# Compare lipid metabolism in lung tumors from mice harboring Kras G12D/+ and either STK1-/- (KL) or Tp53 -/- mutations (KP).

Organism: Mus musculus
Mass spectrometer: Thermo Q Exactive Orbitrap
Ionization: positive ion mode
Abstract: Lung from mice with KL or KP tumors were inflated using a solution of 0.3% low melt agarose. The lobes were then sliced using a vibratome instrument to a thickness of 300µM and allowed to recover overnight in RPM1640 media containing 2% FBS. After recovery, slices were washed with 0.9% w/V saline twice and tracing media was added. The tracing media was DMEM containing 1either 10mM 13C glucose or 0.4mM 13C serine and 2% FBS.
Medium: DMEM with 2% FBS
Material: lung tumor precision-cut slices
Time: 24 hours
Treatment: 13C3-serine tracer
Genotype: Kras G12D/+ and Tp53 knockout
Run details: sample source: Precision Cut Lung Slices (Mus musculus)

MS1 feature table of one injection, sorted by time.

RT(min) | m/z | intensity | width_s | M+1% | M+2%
11.21 | 677.558 | 3.4e6 | 5 | 45 | -
11.21 | 933.545 | 1.9e6 | 4 | 42 | -
11.21 | 771.564 | 1.3e6 | 5 | - | -
11.21 | 1653.104 | 5.3e5 | 14 | 132 | -
11.22 | 1636.089 | 2.2e6 | 4 | 102 | 43
11.22 | 760.548 | 8.0e5 | 5 | - | -
11.22 | 699.560 | 5.7e5 | 8 | - | -
11.22 | 899.778 | 1.9e6 | 26 | - | -
11.22 | 763.558 | 1.3e6 | 5 | 63 | -
11.22 | 746.532 | 1.2e6 | 6 | 51 | -
11.22 | 587.539 | 1.0e6 | 5 | - | -
11.22 | 622.479 | 6.4e5 | 4 | - | -
11.23 | 910.548 | 3.4e6 | 8 | - | -
11.23 | 662.475 | 1.4e6 | 6 | 40 | -
11.23 | 1767.147 | 1.4e6 | 5 | 115 | 61
11.23 | 1778.133 | 1.1e6 | 5 | - | -
11.23 | 847.569 | 1.0e6 | 5 | 72 | -
11.23 | 1591.080 | 8.6e5 | 4 | 93 | -
11.23 | 954.829 | 8.3e5 | 11 | - | -
11.23 | 925.515 | 6.4e5 | 6 | - | -
11.24 | 907.635 | 2.7e6 | 5 | 67 | -
11.24 | 854.553 | 2.7e6 | 15 | 61 | -
11.24 | 653.426 | 7.3e5 | 3 | - | -
11.24 | 645.545 | 7.0e5 | 6 | 47 | -
11.25 | 921.772 | 5.0e6 | 68 | - | -
11.25 | 1750.121 | 4.7e6 | 5 | 97 | 68
11.25 | 902.807 | 3.8e6 | 28 | - | -
11.25 | 809.562 | 2.9e6 | 12 | - | -
11.25 | 928.813 | 2.6e6 | 27 | 33 | -
11.25 | 858.753 | 2.2e6 | 24 | - | -
11.25 | 904.813 | 2.0e6 | 27 | 50 | -
11.25 | 852.553 | 1.5e6 | 4 | - | -
11.25 | 603.292 | 1.1e6 | 5 | 45 | -
11.25 | 647.421 | 9.8e5 | 4 | 59 | -
11.25 | 923.779 | 7.4e5 | 10 | - | -
11.25 | 782.567 | 5.6e5 | 5 | - | -
11.25 | 738.646 | 5.6e5 | 3 | - | -
11.26 | 1791.147 | 2.5e6 | 5 | 115 | 57
11.26 | 583.323 | 1.8e6 | 7 | 39 | -
11.26 | 513.537 | 1.1e6 | 5 | 32 | -
